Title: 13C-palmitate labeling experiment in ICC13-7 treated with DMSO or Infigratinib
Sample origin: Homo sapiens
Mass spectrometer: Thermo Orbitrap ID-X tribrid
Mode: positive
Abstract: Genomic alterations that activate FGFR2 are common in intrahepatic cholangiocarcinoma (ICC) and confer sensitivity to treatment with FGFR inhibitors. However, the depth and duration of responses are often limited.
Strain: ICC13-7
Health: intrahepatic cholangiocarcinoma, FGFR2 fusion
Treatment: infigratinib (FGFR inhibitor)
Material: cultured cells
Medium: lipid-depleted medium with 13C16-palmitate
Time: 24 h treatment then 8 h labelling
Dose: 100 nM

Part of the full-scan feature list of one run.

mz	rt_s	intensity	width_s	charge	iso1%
401.184	558	3.0e4	47	1	27
435.217	558	2.5e4	23	-	-
439.179	558	1.6e4	32	-	-
406.064	558	1.4e4	23	-	-
414.142	558	1.0e4	42	-	-
435.153	558	9.2e3	47	-	-
430.154	558	9.0e3	28	-	-
423.164	558	8.9e3	32	-	-
434.187	558	8.4e3	42	-	-
419.316	558	7.2e3	51	-	-
402.233	558	6.4e3	51	-	-
401.139	558	5.7e3	42	-	-
415.168	558	5.4e3	37	-	-
427.116	558	4.3e3	56	-	-
436.221	563	5.5e4	51	-	-
425.139	563	4.4e4	47	1	27
419.150	563	4.2e4	47	1	22
431.194	563	2.9e4	47	1	18
427.230	563	2.9e4	27	1	16
421.169	563	2.5e4	27	-	-
407.173	563	2.1e4	42	-	-
425.145	563	2.0e4	27	-	-
436.167	563	1.4e4	37	-	-
437.204	563	1.3e4	32	-	-
406.134	563	1.2e4	37	-	-
401.121	563	1.1e4	37	-	-
434.146	563	1.1e4	23	-	-
418.191	563	9.9e3	42	-	-
415.136	563	7.1e3	61	-	-
438.218	563	5.6e3	52	-	-
414.321	563	5.1e3	18	-	-
424.186	567	2.6e4	28	-	-
417.169	567	2.3e4	23	-	-
410.068	567	2.1e4	14	-	-
436.186	567	1.7e4	23	-	-
430.199	567	1.7e4	29	-	-
409.187	567	1.2e4	51	-	-
421.185	567	9.8e3	56	-	-
420.166	567	9.7e3	19	-	-
400.174	567	8.5e3	28	-	-
414.213	567	8.5e3	38	-	-
404.201	567	8.5e3	37	-	-
428.175	567	8.2e3	19	-	-
431.150	567	6.5e3	23	-	-
429.113	567	6.3e3	28	-	-
401.248	567	5.1e3	46	-	-
413.190	567	4.9e3	51	-	-
409.219	567	3.4e3	39	-	-
438.263	572	3.4e4	19	1	36
415.157	572	2.0e4	38	-	-
434.224	572	1.5e4	42	-	-
414.178	572	6.9e3	33	-	-
433.167	572	5.9e3	23	-	-
432.216	572	4.2e3	43	-	-
409.212	576	6.9e4	43	-	-
432.183	576	6.9e4	43	-	-
429.172	576	4.0e4	43	1	18
410.232	576	1.1e4	19	-	-
434.179	576	6.2e3	34	-	-
409.223	581	1.5e4	29	-	-
351.147	581	1.1e4	94	1	4
429.202	581	9.7e3	24	-	-
387.168	581	3.9e3	71	1	16
365.163	581	3.8e3	52	1	13
370.161	581	2.6e3	85	1	11
383.173	581	2.3e3	75	1	18
369.113	581	2.0e3	29	1	14
395.173	581	1.3e3	71	1	20
383.129	581	7.1e2	62	1	13
417.246	587	5.7e4	25	1	17
402.227	587	1.3e4	20	-	-
408.180	587	2.6e3	20	-	-
427.186	592	6.4e4	15	-	-
434.268	592	4.7e3	25	-	-
411.264	592	4.1e3	20	-	-
429.193	597	1.1e5	19	1	18
428.189	597	3.1e4	19	-	-
428.206	597	1.9e4	39	-	-
239.106	597	1.8e4	29	1	6
410.215	597	1.3e4	43	-	-
433.179	597	4.1e3	25	-	-
427.222	597	2.7e3	25	-	-
418.185	601	3.4e4	24	1	16
412.105	601	2.4e4	19	1	19
429.246	601	2.0e4	23	-	-
424.248	601	1.8e4	19	-	-
400.175	601	1.7e4	19	-	-
425.206	601	1.5e4	48	-	-
424.202	601	1.0e4	50	-	-
433.227	601	3.7e3	33	-	-
205.104	601	4.9e2	19	-	-
422.205	606	3.1e5	55	-	-
405.134	606	1.1e5	46	1	10
430.191	606	7.2e4	41	1	24
415.216	606	4.4e4	18	1	12
432.226	606	2.8e4	46	1	17
418.191	606	2.7e4	37	-	-
403.179	606	2.5e4	37	-	-
434.150	606	2.2e4	14	-	-
401.184	606	2.1e4	37	-	-
